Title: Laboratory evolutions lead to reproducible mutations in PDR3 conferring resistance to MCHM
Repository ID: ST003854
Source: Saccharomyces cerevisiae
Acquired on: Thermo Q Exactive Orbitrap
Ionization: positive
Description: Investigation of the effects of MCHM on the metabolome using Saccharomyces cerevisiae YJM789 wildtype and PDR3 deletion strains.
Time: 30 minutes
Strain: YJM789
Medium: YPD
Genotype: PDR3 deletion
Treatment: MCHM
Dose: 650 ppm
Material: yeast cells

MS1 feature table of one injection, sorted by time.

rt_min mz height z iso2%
4.16 275.258 1.7e5 - -
4.16 255.159 8.7e4 - -
4.16 89.060 5.4e4 - -
4.16 253.180 5.4e4 - -
4.16 237.149 4.8e4 - -
4.17 303.144 1.8e5 - -
4.17 285.133 1.7e5 - -
4.17 114.074 1.1e5 - -
4.17 199.170 8.0e4 - -
4.17 129.128 6.2e4 - -
4.17 213.112 5.9e4 - -
4.17 125.060 5.4e4 - -
4.17 125.096 5.3e4 - -
4.17 267.160 5.0e4 - -
4.17 237.170 5.0e4 - -
4.17 239.128 4.8e4 - -
4.18 344.243 5.3e4 - -
4.18 231.084 4.7e4 - -
4.20 83.064 8.4e5 - -
4.20 303.290 6.9e4 - -
4.20 197.154 5.7e4 - -
4.20 333.264 5.6e4 - -
4.20 277.105 5.5e4 - -
4.21 245.137 8.5e4 - -
4.21 197.118 8.2e4 - -
4.22 83.072 1.7e5 - -
4.22 305.137 7.8e4 - -
4.22 247.177 7.8e4 - -
4.22 139.112 6.1e4 - -
4.22 404.337 5.4e4 - -
4.22 408.332 5.3e4 - -
4.25 138.092 5.0e4 - -
4.25 59.050 4.7e4 - -
4.26 89.072 1.1e5 - -
4.26 177.135 6.6e4 - -
4.26 312.239 6.3e4 - -
4.26 123.092 5.5e4 - -
4.26 142.123 5.1e4 - -
4.26 249.206 4.6e4 - -
4.28 72.045 8.4e4 - -
4.28 138.055 6.1e4 - -
4.28 556.442 4.9e4 - -
4.28 57.070 4.9e4 - -
4.29 322.186 6.5e4 - -
4.30 74.097 2.1e6 - -
4.30 221.186 2.1e5 - -
4.30 133.106 6.4e4 - -
4.30 122.072 5.9e4 - -
4.30 120.056 5.4e4 - -
4.30 295.191 4.9e4 - -
4.32 265.112 3.5e5 - -
4.32 258.110 9.6e4 - -
4.32 162.113 7.4e4 - -
4.32 183.124 5.0e4 - -
4.32 270.192 4.9e4 - -
4.33 193.145 1.0e5 - -
4.33 490.301 5.1e4 - -
4.34 119.086 6.2e4 - -
4.34 286.165 4.4e4 - -
4.36 83.064 3.4e5 - -
4.36 61.049 1.9e5 - -
4.36 67.030 5.3e4 - -
4.36 165.091 4.7e4 - -
4.38 167.107 5.7e4 - -
4.38 364.270 5.3e4 - -
4.40 338.218 5.5e4 - -
4.41 158.041 1.2e5 - -
4.41 118.082 8.8e4 - -
4.41 118.083 7.5e4 - -
4.41 157.046 7.0e4 - -
4.41 159.124 5.0e4 - -
4.41 239.164 4.8e4 - -
4.42 118.091 6.7e4 - -
4.42 224.186 5.0e4 - -
4.44 114.103 7.2e4 - -
4.44 143.082 6.4e4 - -
4.44 137.046 6.2e4 - -
4.44 119.086 6.0e4 - -
4.44 114.030 5.0e4 - -
4.44 155.118 4.6e4 - -
4.45 83.072 8.3e4 - -
4.45 707.439 5.2e4 - -
4.46 60.046 1.0e5 - -
4.46 284.295 6.3e4 - -
4.46 291.253 6.0e4 - -
4.46 289.237 5.8e4 - -
4.46 520.313 5.7e4 - -
4.50 408.223 6.5e4 - -
4.50 312.166 6.1e4 - -
4.50 338.317 5.2e4 - -
4.50 365.157 4.6e4 - -
4.52 113.084 7.9e4 - -
4.52 340.197 6.2e4 - -
4.53 356.192 6.2e4 - -
4.53 352.306 6.0e4 - -
4.53 195.138 5.8e4 - -
4.54 398.239 5.3e4 - -
4.57 392.301 6.6e4 - -
4.57 681.483 5.5e4 - -
4.60 344.207 5.9e4 - -
4.60 514.322 4.8e4 - -
4.61 308.280 7.2e4 - -
4.61 96.045 5.1e4 - -
4.62 311.147 5.5e4 - -
4.64 480.281 5.6e4 - -
4.65 80.994 8.7e4 - -
4.65 450.306 6.3e4 - -
4.65 351.294 5.2e4 - -
4.65 57.070 5.1e4 - -
4.66 119.086 6.9e4 - -
4.66 59.050 5.8e4 - -
4.68 334.338 5.9e4 - -
4.69 289.238 6.1e4 - -
4.69 506.296 5.5e4 - -
4.69 143.082 5.5e4 - -
4.70 70.066 9.6e5 - -
4.70 119.061 1.5e5 - -
4.70 125.071 1.3e5 - -
4.70 84.045 7.6e4 - -
4.70 136.087 5.8e4 - -
4.70 514.322 5.1e4 - -
4.72 279.159 7.6e4 - -
4.72 195.138 6.2e4 - -
4.72 338.317 5.4e4 - -
4.74 312.166 7.1e4 - -
4.74 269.176 6.8e4 - -
4.74 322.186 6.0e4 - -
4.74 478.265 5.5e4 - -
4.77 291.253 5.3e4 - -
4.78 102.131 9.6e4 - -
4.78 315.179 6.9e4 - -
4.78 549.383 5.3e4 - -
4.80 492.281 7.4e4 - -
4.80 480.281 7.3e4 - -
4.80 224.186 6.0e4 - -
4.81 89.060 6.4e4 - -
4.81 127.051 5.7e4 - -
4.81 133.106 5.4e4 - -
4.82 286.202 6.7e4 - -
4.82 492.317 4.7e4 - -
4.84 256.300 5.5e4 - -
4.84 376.270 5.3e4 - -
4.85 268.212 5.4e4 - -
4.85 398.239 5.2e4 - -
4.86 352.306 5.6e4 - -
4.88 102.132 1.0e5 - -
4.88 520.313 6.1e4 - -
4.96 439.382 5.6e4 - -
